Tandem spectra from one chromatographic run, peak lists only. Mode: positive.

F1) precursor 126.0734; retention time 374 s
120.981:10;102.970:24;93.037:28;84.960:75;75.026:7;71.952:9;56.965:100

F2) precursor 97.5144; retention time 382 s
90.948:6;72.937:17;56.965:100;55.935:19

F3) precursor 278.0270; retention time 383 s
261.074:8;255.011:11;250.006:45;236.071:13;231.995:38;73.991:4;56.965:100

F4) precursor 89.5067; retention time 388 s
72.937:19;56.965:100;55.935:25

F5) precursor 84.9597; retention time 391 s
84.960:17;71.952:11;56.965:100

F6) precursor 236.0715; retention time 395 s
236.071:11;231.995:26;73.991:6;56.965:100;55.935:11

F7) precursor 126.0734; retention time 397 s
120.981:8;102.970:24;93.037:41;84.960:79;79.021:4;75.026:8;71.952:10;56.965:100

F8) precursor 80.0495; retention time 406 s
80.050:14;56.965:100;53.003:14

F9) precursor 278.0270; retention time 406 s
255.012:9;250.006:39;236.071:11;231.995:38;56.965:100

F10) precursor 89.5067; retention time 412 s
72.937:11;56.965:100;55.935:17

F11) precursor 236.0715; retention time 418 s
236.071:6;231.995:23;213.923:4;73.991:8;56.965:100;55.935:17

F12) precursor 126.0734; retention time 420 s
120.981:11;102.970:22;93.037:10;84.960:74;71.952:9;56.965:100

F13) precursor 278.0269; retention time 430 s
255.011:8;250.006:43;236.071:11;231.995:39;56.965:100

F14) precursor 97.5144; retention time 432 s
90.948:5;72.937:15;56.965:100;55.935:18

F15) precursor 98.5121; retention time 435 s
90.948:6;72.937:16;59.074:6;56.965:100;55.935:12

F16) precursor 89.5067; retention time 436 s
72.937:12;56.965:100;55.935:26

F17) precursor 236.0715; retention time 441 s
231.995:27;101.080:6;91.923:7;56.965:100;55.935:13

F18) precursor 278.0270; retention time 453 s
255.011:5;250.006:45;236.073:9;231.995:46;73.991:8;56.965:100

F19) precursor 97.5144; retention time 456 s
72.937:12;56.965:100;55.935:12

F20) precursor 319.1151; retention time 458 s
319.115:33;280.146:6;273.020:12;255.010:15;250.006:34;231.995:40;223.913:6;161.201:7;
119.979:6;110.892:5;106.880:6;102.118:6;56.965:100

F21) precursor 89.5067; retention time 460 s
72.937:25;56.965:100;55.935:44

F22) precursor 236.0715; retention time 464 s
231.996:27;91.922:8;73.991:8;68.978:5;56.965:100;55.935:10

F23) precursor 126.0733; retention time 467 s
120.981:12;102.970:22;93.037:4;84.960:65;71.952:9;56.965:100

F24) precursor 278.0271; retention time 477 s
255.011:11;250.005:43;236.072:7;231.995:45;73.991:9;56.965:100

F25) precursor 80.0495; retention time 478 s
80.049:29;76.997:5;63.998:5;56.965:100;53.003:25

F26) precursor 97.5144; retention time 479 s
90.948:6;72.937:10;56.965:100;55.935:13

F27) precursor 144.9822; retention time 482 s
122.019:17;121.966:44;102.970:8;97.008:20;88.076:9;84.960:24;62.929:100;56.965:30

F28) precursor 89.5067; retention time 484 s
72.937:27;56.965:100;55.935:26

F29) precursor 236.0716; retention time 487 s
231.996:22;226.261:5;213.922:5;196.170:6;91.924:11;73.991:6;72.937:6;56.965:100;
55.935:17

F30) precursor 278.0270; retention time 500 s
273.022:8;255.011:9;250.006:57;236.072:11;231.995:44;73.991:4;56.965:100

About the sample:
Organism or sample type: Homo sapiens
Instrument: Q Exactive
Sample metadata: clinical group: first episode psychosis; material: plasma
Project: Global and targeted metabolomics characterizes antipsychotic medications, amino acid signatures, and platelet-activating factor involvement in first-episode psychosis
